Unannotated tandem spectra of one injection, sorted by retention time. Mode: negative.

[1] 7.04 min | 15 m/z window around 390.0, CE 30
<mass>83.05 87.01 102.99 117.00 118.96 130.98 132.98 146.96 160.98 174.95 204.95 220.93 232.95 234.94 236.91 248.92 260.94 283.26 339.24 341.25 350.89 369.25</mass>
<int>15.4 14.0 34.9 14.1 22.0 42.8 32.9 100.0 27.7 59.9 14.3 15.7 40.4 15.0 16.2 18.4 22.0 24.7 15.8 39.0 15.3 43.6</int>

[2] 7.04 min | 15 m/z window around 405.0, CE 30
<mass>76.97 102.99 117.00 118.96 130.98 132.98 146.96 158.98 160.98 174.95 220.93 246.96 248.92 274.96 276.92 288.94 371.25 385.23 387.28 389.25 399.24 405.28</mass>
<int>13.9 11.3 7.9 21.2 30.2 25.0 100.0 14.6 29.5 79.5 14.4 6.5 25.1 14.2 19.7 7.4 7.6 12.6 8.7 13.6 7.7 15.0</int>

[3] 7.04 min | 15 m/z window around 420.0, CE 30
<mass>108.99 118.97 130.98 132.98 146.96 158.98 160.98 165.00 174.95 220.93 248.92 276.92 304.91 383.21 387.27 388.28 389.26 406.88 413.22 414.23 419.30 420.30</mass>
<int>9.3 16.0 10.1 13.6 100.0 7.1 18.1 3.6 95.8 3.9 8.8 16.3 8.5 4.9 21.8 7.1 9.7 3.5 19.7 6.3 26.6 11.0</int>

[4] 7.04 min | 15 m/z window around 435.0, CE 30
<mass>57.03 118.96 146.96 174.96 175.96 220.93 236.91 248.92 264.90 266.93 294.90 304.91 310.87 312.91 322.89 340.90 350.89 354.86 366.88 382.86 394.88 403.27</mass>
<int>3.2 10.0 100.0 95.1 3.2 3.5 2.7 2.9 5.6 4.0 2.8 18.4 3.1 3.3 3.5 3.6 5.1 2.9 3.4 3.5 3.3 5.7</int>

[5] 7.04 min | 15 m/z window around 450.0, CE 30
<mass>57.03 87.01 94.98 97.06 118.96 130.98 146.96 160.98 174.96 236.90 264.90 310.87 324.89 326.90 338.87 354.86 366.86 382.86 389.25 410.85 424.87 438.85</mass>
<int>58.0 39.1 37.8 38.4 59.4 30.7 100.0 33.2 76.8 38.8 96.6 47.2 30.8 38.3 57.3 35.0 48.5 63.5 46.5 47.5 40.5 33.9</int>

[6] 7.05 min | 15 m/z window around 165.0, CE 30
<mass>68.99 70.00 86.99 90.97 102.99 103.99 104.99 118.96 130.98 131.98 132.98 136.93 136.97 138.93 146.96 154.95 158.98 160.98</mass>
<int>100.0 1.2 3.1 2.8 30.4 4.6 15.9 32.6 34.2 5.8 40.9 3.7 1.0 1.5 14.8 1.4 1.1 1.5</int>

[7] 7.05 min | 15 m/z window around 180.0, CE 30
<mass>90.97 118.96 122.96 146.96 147.96 148.96 150.95 154.95 168.96 174.95</mass>
<int>2.0 57.3 1.9 100.0 2.5 1.1 3.0 2.2 1.6 5.9</int>

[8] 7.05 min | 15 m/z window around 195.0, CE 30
<mass>57.03 59.01 61.99 125.10 132.98 147.03 150.94 150.99 154.95 155.11 155.95 159.03 160.98 168.95 168.96 169.96 173.05 178.93 182.96 182.98 186.97 191.11</mass>
<int>6.7 5.6 32.1 4.3 6.4 9.4 13.6 5.3 22.4 6.3 4.3 4.5 16.5 17.8 100.0 11.0 6.2 12.3 4.4 23.7 12.2 6.4</int>

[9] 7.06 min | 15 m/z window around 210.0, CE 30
<mass>57.03 102.99 118.96 130.98 132.98 134.96 144.01 152.97 160.98 162.95 168.96 174.99 180.96 181.97 182.96 182.98 183.98 188.97 197.99 204.03 207.01 207.14</mass>
<int>5.9 8.3 7.5 6.2 5.8 7.5 49.5 15.1 9.5 8.6 34.4 6.3 100.0 18.9 20.6 46.4 5.7 7.4 36.4 45.1 18.2 6.6</int>

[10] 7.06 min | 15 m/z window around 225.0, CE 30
<mass>102.99 118.96 130.98 132.98 146.96 148.98 152.97 158.98 160.98 162.95 166.99 174.99 178.93 180.96 181.97 182.96 188.97 194.98 195.98 196.94 196.98 196.99</mass>
<int>15.2 15.5 30.6 21.9 14.3 18.1 18.9 10.7 13.3 10.6 43.7 10.0 20.3 82.2 18.0 14.6 17.3 100.0 23.7 72.0 20.2 32.8</int>

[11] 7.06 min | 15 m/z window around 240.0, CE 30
<mass>74.99 87.01 89.01 102.99 117.00 118.96 130.98 132.98 146.96 150.99 160.98 174.96 174.99 178.93 188.97 190.97 196.94 202.99 209.00 210.96 216.97 218.97</mass>
<int>16.3 18.6 22.0 70.8 29.4 19.7 60.0 21.6 79.1 15.8 17.9 48.8 21.0 22.0 35.8 17.7 100.0 21.5 27.9 61.6 44.5 23.3</int>

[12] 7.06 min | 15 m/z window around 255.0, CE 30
<mass>89.01 102.99 103.99 104.98 117.00 119.00 120.95 130.98 131.98 132.98 145.00 146.96 158.98 160.98 174.99 188.97 202.99 214.99 230.98 232.95 232.98 255.23</mass>
<int>11.3 53.2 7.8 6.7 44.1 6.9 15.0 77.3 8.5 16.6 9.8 10.6 17.0 8.2 10.0 16.0 11.0 14.6 15.0 7.5 7.1 100.0</int>

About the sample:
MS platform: Thermo Q Exactive Orbitrap
Material: small molecule standard mixes
Method: negative ion mode, C18 reversed phase
Run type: standard
Run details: chromatography: Reversed phase; Thermo Hypersil GOLD aQ C18 (100 x 2.1mm,1.9um); sample source: standards (STD); pulldowngroup: standards
Study: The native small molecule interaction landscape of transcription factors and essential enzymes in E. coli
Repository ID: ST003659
